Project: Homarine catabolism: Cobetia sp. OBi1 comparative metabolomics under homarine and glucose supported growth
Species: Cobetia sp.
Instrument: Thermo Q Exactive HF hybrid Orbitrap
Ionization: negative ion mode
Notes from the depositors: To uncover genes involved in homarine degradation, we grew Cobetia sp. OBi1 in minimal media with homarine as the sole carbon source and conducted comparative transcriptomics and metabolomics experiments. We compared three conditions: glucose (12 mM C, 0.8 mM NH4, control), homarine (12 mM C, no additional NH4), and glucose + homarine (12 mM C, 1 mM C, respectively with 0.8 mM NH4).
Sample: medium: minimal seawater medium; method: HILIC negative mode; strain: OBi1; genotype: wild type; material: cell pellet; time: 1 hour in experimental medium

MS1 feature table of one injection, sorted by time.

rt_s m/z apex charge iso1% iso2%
185 61.009 3.3e4 - - -
185 215.009 2.9e4 - - -
186 94.029 6.8e4 - - -
186 130.057 5.4e4 - - -
187 105.045 2.6e5 - - -
187 121.051 2.5e5 - - -
187 133.051 2.4e5 - - -
187 130.040 2.2e5 - - -
187 163.062 2.2e5 - - -
187 136.051 1.9e5 - - -
187 171.067 1.8e5 - - -
187 157.051 1.7e5 - - -
187 159.067 1.7e5 - - -
187 186.078 1.3e5 - - -
187 96.056 1.2e5 - - -
187 175.062 1.0e5 - - -
187 144.056 1.0e5 - - -
187 162.067 1.0e5 - - -
187 116.024 1.0e5 - - -
187 146.071 9.2e4 - - -
187 89.013 8.3e4 - - -
187 212.131 7.6e4 - - -
187 160.051 7.5e4 - - -
187 162.078 7.1e4 - - -
187 119.060 6.5e4 - - -
187 225.089 5.8e4 - - -
187 184.062 5.8e4 - - -
187 195.905 4.2e4 - - -
188 157.011 8.1e4 - - -
189 61.027 5.4e4 - - -
189 188.093 5.3e4 - - -
190 257.239 4.5e4 - - -
190 135.035 3.8e4 - - -
191 61.002 1.4e5 - - -
191 61.036 4.9e4 - - -
191 179.056 4.5e4 - - -
191 234.932 3.9e4 - - -
191 112.039 3.8e4 - - -
191 170.027 3.3e4 - - -
191 215.083 3.3e4 - - -
193 87.008 2.2e5 - - -
193 95.984 3.5e4 - - -
193 111.008 3.4e4 - - -
193 101.034 2.9e4 - - -
194 248.582 4.3e4 - - -
194 185.154 3.0e4 - - -
195 235.121 1.4e5 - - -
195 131.035 1.2e5 - - -
195 241.073 4.7e4 - - -
195 94.996 4.0e4 - - -
196 135.944 1.5e5 - - -
196 474.286 4.2e4 - - -
196 61.009 3.5e4 - - -
196 123.008 3.5e4 - - -
197 61.115 1.3e5 - - -
197 61.998 1.2e5 - - -
197 210.931 5.4e4 - - -
197 212.877 5.0e4 - - -
200 61.115 9.9e4 - - -
200 213.012 4.5e4 - - -
200 233.924 3.3e4 - - -
201 66.009 8.2e4 - - -
201 84.019 5.0e4 - - -
201 326.188 4.0e4 - - -
201 312.172 3.6e4 - - -
202 169.069 1.9e5 - - -
202 206.046 3.3e4 - - -
202 61.037 3.3e4 - - -
203 227.084 4.4e4 - - -
203 141.074 4.2e4 - - -
204 110.975 1.4e5 - - -
204 122.024 1.0e5 - - -
205 212.133 6.1e4 - - -
205 414.876 3.6e4 - - -
206 140.993 1.1e5 - - -
206 135.067 8.9e4 - - -
206 473.283 8.8e4 - - -
206 148.062 4.6e4 - - -
206 203.093 3.1e4 - - -
208 134.972 3.0e4 - - -
208 121.051 2.5e5 - - -
208 105.045 2.5e5 - - -
208 136.051 2.5e5 - - -
208 133.051 2.4e5 - - -
208 130.040 2.4e5 - - -
208 148.051 2.2e5 - - -
208 163.062 2.2e5 - - -
208 118.040 2.1e5 - - -
208 76.987 2.0e5 - - -
208 123.055 1.9e5 - - -
208 110.035 1.9e5 - - -
208 131.035 1.7e5 - - -
208 157.051 1.7e5 - - -
208 147.067 1.6e5 - - -
208 171.067 1.6e5 - - -
208 159.067 1.6e5 - - -
208 150.066 1.5e5 - - -
208 134.035 1.4e5 - - -
208 90.009 1.3e5 - - -
208 66.009 1.2e5 - - -
